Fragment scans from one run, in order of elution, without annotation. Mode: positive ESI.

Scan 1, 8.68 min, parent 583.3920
idx;Ion m/z;Abundance
1;90.9756;3
2;581.3187;3
3;583.3917;100

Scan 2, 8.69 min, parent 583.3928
idx;Ion m/z;Abundance
1;90.9771;2
2;311.2983;2
3;497.2612;3
4;558.0160;2
5;580.6744;2
6;581.2667;3
7;581.3337;2
8;583.3916;100

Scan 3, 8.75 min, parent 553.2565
idx;Ion m/z;Abundance
1;298.3428;4
2;419.1805;3
3;497.2638;5
4;550.6284;100
5;551.6296;43
6;553.2570;47

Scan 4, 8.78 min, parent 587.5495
idx;Ion m/z;Abundance
1;558.0152;7
2;583.2275;6
3;584.3928;21
4;585.3976;5
5;587.5499;100

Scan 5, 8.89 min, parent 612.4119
idx;Ion m/z;Abundance
1;216.9267;3
2;283.2621;8
3;612.4144;100

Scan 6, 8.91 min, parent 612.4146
idx;Ion m/z;Abundance
1;200.9525;3
2;283.2631;6
3;389.2579;2
4;609.3640;3
5;610.5744;3
6;612.4144;100

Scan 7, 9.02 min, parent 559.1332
idx;Ion m/z;Abundance
1;123.0439;5
2;227.0430;5
3;301.2126;5
4;355.0734;5
5;559.1321;100

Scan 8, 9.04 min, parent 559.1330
idx;Ion m/z;Abundance
1;224.0676;4
2;357.0701;6
3;411.3646;6
4;559.1308;100

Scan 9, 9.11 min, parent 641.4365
idx;Ion m/z;Abundance
1;211.1003;4
2;283.2625;24
3;284.2718;4
4;311.2964;16
5;312.2947;4
6;638.6113;8
7;639.4167;7
8;641.4347;100

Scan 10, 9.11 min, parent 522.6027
idx;Ion m/z;Abundance
1;211.0943;10
2;217.1577;6
3;267.1328;5
4;270.3154;7
5;313.2758;5
6;522.5985;100

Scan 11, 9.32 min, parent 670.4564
idx;Ion m/z;Abundance
1;137.0580;3
2;216.9227;3
3;283.2672;4
4;311.2942;14
5;312.2968;7
6;385.2300;4
7;667.4272;5
8;670.4593;100

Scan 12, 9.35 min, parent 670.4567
idx;Ion m/z;Abundance
1;183.0593;2
2;283.2619;4
3;284.2623;2
4;311.2949;3
5;312.3005;4
6;447.2961;2
7;667.0968;2
8;667.4147;3
9;670.4567;100

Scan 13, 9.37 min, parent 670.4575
idx;Ion m/z;Abundance
1;109.1019;1
2;125.0981;1
3;200.9594;2
4;217.1051;2
5;283.2599;2
6;311.2950;6
7;667.4232;2
8;667.6472;2
9;668.6115;2
10;670.4560;100

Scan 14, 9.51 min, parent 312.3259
idx;Ion m/z;Abundance
1;184.8864;4
2;310.3083;7
3;312.3270;100

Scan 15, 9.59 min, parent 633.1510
idx;Ion m/z;Abundance
1;123.0423;1
2;181.0830;2
3;197.0819;2
4;223.0624;3
5;224.0616;2
6;225.0457;2
7;225.0580;2
8;227.0404;2
9;268.9983;1
10;286.0113;1
11;355.0701;4
12;356.0746;3
13;357.0690;6
14;358.0691;1
15;372.0978;2
16;373.1015;2
17;631.4104;2
18;631.4528;2
19;633.1515;100

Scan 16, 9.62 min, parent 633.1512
idx;Ion m/z;Abundance
1;184.8895;3
2;223.0620;3
3;225.0623;2
4;285.0119;2
5;286.0106;2
6;299.0633;3
7;302.0652;2
8;355.0689;3
9;356.0731;2
10;357.0677;4
11;358.0744;2
12;361.0350;3
13;631.4130;4
14;631.4634;3
15;633.1516;100

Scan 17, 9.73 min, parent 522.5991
idx;Ion m/z;Abundance
1;519.3710;3
2;522.5989;100

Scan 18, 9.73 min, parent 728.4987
idx;Ion m/z;Abundance
1;184.8898;4
2;728.4977;100

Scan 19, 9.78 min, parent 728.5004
idx;Ion m/z;Abundance
1;140.0733;2
2;186.8884;2
3;726.5404;2
4;728.4999;100

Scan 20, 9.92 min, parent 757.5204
idx;Ion m/z;Abundance
1;80.9478;5
2;284.8141;6
3;342.7822;5
4;344.1924;7
5;755.4678;5
6;757.5230;100

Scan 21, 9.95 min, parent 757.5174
idx;Ion m/z;Abundance
1;755.4587;3
2;757.5198;100

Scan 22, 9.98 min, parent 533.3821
idx;Ion m/z;Abundance
1;82.9464;5
2;184.8895;14
3;282.2797;10
4;531.3741;15
5;533.3813;100

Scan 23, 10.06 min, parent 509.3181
idx;Ion m/z;Abundance
1;80.9482;6
2;137.0604;6
3;184.8889;15
4;251.1247;7
5;507.2320;6
6;507.3346;19
7;509.3143;100

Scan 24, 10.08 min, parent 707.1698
idx;Ion m/z;Abundance
1;184.8884;3
2;209.0787;3
3;225.0584;4
4;284.8142;5
5;299.0779;3
6;356.0689;4
7;357.0799;2
8;361.0322;3
9;704.4758;2
10;705.4960;7
11;707.1692;100

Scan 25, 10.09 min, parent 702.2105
idx;Ion m/z;Abundance
1;107.9680;9
2;149.0444;15
3;167.0539;14
4;221.0849;12
5;223.0634;52
6;224.0656;9
7;225.0415;11
8;226.9482;8
9;266.9984;24
10;281.0515;20
11;282.0504;8
12;285.0111;33
13;286.0104;10
14;287.0121;13
15;299.0611;75
16;341.0170;18
17;342.0221;9
18;355.0693;100
19;356.0682;42
20;357.0686;26
21;359.0258;39
22;360.0226;14
23;361.0291;15
24;371.1013;39
25;372.1055;16
26;373.1002;9
27;374.0887;10
28;429.0857;41
29;430.0869;8
30;431.0879;11

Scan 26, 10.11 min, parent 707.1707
idx;Ion m/z;Abundance
1;223.0623;2
2;225.0567;2
3;267.0011;1
4;281.0507;1
5;282.0536;1
6;297.0834;1
7;299.0660;3
8;300.0643;2
9;343.0190;2
10;355.0681;1
11;356.0702;3
12;357.0716;5
13;359.0324;1
14;360.0288;2
15;362.0254;1
16;371.1013;1
17;429.0883;1
18;431.0888;1
19;431.1965;1
20;649.4374;1
21;703.4080;1
22;705.4842;3
23;707.1686;100

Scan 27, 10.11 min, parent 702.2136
idx;Ion m/z;Abundance
1;73.0467;10
2;149.0436;9
3;223.0640;58
4;224.0631;19
5;225.0461;12
6;266.9982;14
7;281.0524;28
8;282.0559;8
9;285.0135;17
10;297.0819;12
11;299.0601;44
12;300.0603;17
13;301.0639;17
14;341.0188;15
15;342.0171;12
16;355.0710;100
17;356.0696;50
18;357.0681;14
19;359.0301;55
20;360.0285;17
21;371.1016;43
22;372.1059;8
23;373.1016;8
24;429.0906;26
25;430.0966;8
26;431.0901;14
27;445.1172;11
28;477.3495;7
29;700.4790;9

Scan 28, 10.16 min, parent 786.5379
idx;Ion m/z;Abundance
1;181.0821;8
2;284.8164;11
3;342.7847;6
4;786.5412;100

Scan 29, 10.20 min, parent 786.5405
idx;Ion m/z;Abundance
1;151.0721;4
2;184.8949;5
3;193.0824;7
4;211.0954;5
5;284.8126;8
6;786.5395;100

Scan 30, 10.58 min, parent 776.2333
idx;Ion m/z;Abundance
1;91.0584;8
2;149.0458;9
3;197.0806;7
4;217.1047;8
5;223.0635;29
6;224.0626;9
7;225.0445;9
8;226.0385;7
9;267.0003;10
10;281.0480;18
11;284.8138;8
12;285.0085;32
13;286.0098;10
14;287.0042;9
15;297.0817;13
16;298.0804;7
17;299.0618;53
18;300.0611;13
19;301.0560;11
20;341.0174;11
21;355.0696;100
22;356.0736;33
23;357.0703;34
24;359.0290;39
25;360.0292;16
26;361.0279;12
27;371.1002;40
28;372.1020;11
29;416.0398;8
30;429.0841;31
31;430.0936;11
32;431.0880;11
33;445.1158;12
34;446.1289;7
35;503.1045;10
36;607.4328;8

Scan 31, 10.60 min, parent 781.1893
idx;Ion m/z;Abundance
1;123.0423;2
2;149.0452;3
3;181.0839;2
4;223.0669;6
5;281.0506;3
6;283.0451;2
7;284.8097;2
8;285.0088;4
9;286.0084;2
10;287.0082;2
11;299.0677;3
12;300.0630;2
13;342.0182;2
14;355.0717;10
15;356.0744;5
16;357.0678;8
17;358.0666;4
18;359.0280;2
19;360.0294;3
20;371.1032;2
21;372.0981;3
22;373.0898;2
23;429.0862;2
24;781.1884;100

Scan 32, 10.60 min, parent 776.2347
idx;Ion m/z;Abundance
1;121.0617;7
2;149.0458;11
3;167.0532;14
4;223.0630;33
5;224.0632;8
6;266.9966;13
7;281.0495;24
8;285.0081;16
9;287.0067;7
10;297.0833;15
11;298.0836;8
12;299.0627;33
13;300.0579;9
14;301.0598;13
15;341.0202;16
16;355.0693;100
17;356.0754;19
18;357.0702;17
19;358.0685;5
20;359.0309;35
21;360.0310;10
22;362.0233;6
23;371.0981;36
24;372.1014;8
25;374.0872;6
26;415.0378;8
27;429.0860;25
28;430.0959;8
29;431.0831;6
30;445.1172;9
31;471.3420;7
32;503.1152;7
33;609.4586;8
34;773.5446;7
35;774.5368;6

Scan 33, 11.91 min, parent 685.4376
idx;Ion m/z;Abundance
1;685.4370;100

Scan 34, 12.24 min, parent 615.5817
idx;Ion m/z;Abundance
1;90.9783;3
2;107.9677;3
3;123.0413;5
4;137.0572;3
5;158.9655;5
6;181.0844;4
7;195.0989;4
8;217.1030;4
9;226.9511;4
10;227.0850;3
11;279.1207;3
12;341.1578;3
13;559.5181;3
14;613.3162;4
15;615.5820;100

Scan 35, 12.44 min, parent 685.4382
idx;Ion m/z;Abundance
1;90.9781;8
2;132.9855;4
3;158.9641;5
4;179.1029;4
5;191.0318;6
6;226.9464;5
7;237.1096;8
8;243.9436;6
9;247.1332;4
10;295.1507;5
11;683.4202;8
12;685.4380;100

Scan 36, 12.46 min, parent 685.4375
idx;Ion m/z;Abundance
1;90.9768;4
2;158.9655;3
3;179.0708;3
4;184.9782;3
5;191.0289;4
6;193.0819;4
7;197.0765;5
8;209.0796;4
9;216.9245;4
10;223.0980;6
11;226.9534;4
12;235.1301;4
13;243.9428;4
14;245.0765;3
15;339.1361;3
16;341.1585;3
17;385.1840;3
18;399.1991;4
19;683.4315;6
20;685.4384;100

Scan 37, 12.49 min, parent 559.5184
idx;Ion m/z;Abundance
1;90.9772;8
2;101.0735;3
3;123.0426;7
4;158.9633;12
5;179.0995;3
6;197.0765;3
7;223.0927;7
8;226.9526;3
9;235.1280;4
10;237.1137;8
11;269.1375;3
12;557.3611;4
13;557.4301;6
14;559.5191;100

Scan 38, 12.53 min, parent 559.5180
idx;Ion m/z;Abundance
1;123.0404;6
2;137.0560;5
3;158.9663;4
4;161.0208;4
5;181.0847;3
6;209.0759;3
7;217.1026;4
8;223.0976;4
9;226.9509;7
10;281.1356;6
11;295.1481;4
12;557.3078;3
13;557.4199;5
14;557.4958;5
15;559.5190;100

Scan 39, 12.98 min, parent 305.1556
idx;Ion m/z;Abundance
1;303.1396;13
2;305.1565;100

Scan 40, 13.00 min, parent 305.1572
idx;Ion m/z;Abundance
1;167.9938;5
2;303.1375;16
3;305.1567;100

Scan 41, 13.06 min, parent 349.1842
idx;Ion m/z;Abundance
1;235.0881;5
2;279.1188;4
3;347.1683;11
4;349.1824;100

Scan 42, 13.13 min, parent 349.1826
idx;Ion m/z;Abundance
1;80.9490;8
2;90.9785;14
3;184.8880;9
4;217.1095;7
5;293.1337;5
6;347.1653;13
7;349.1820;100

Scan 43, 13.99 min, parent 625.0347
idx;Ion m/z;Abundance
1;477.9901;4
2;540.0063;11
3;558.0162;4
4;622.0285;100
5;623.0316;18

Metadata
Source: Homo sapiens
Acquired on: maXis
Preparation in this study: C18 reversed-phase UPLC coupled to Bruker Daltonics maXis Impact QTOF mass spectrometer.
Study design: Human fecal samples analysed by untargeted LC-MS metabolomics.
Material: feces
Method: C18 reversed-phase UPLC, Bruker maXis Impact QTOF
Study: ONR - Human- QTOF
Keywords: human, fecal
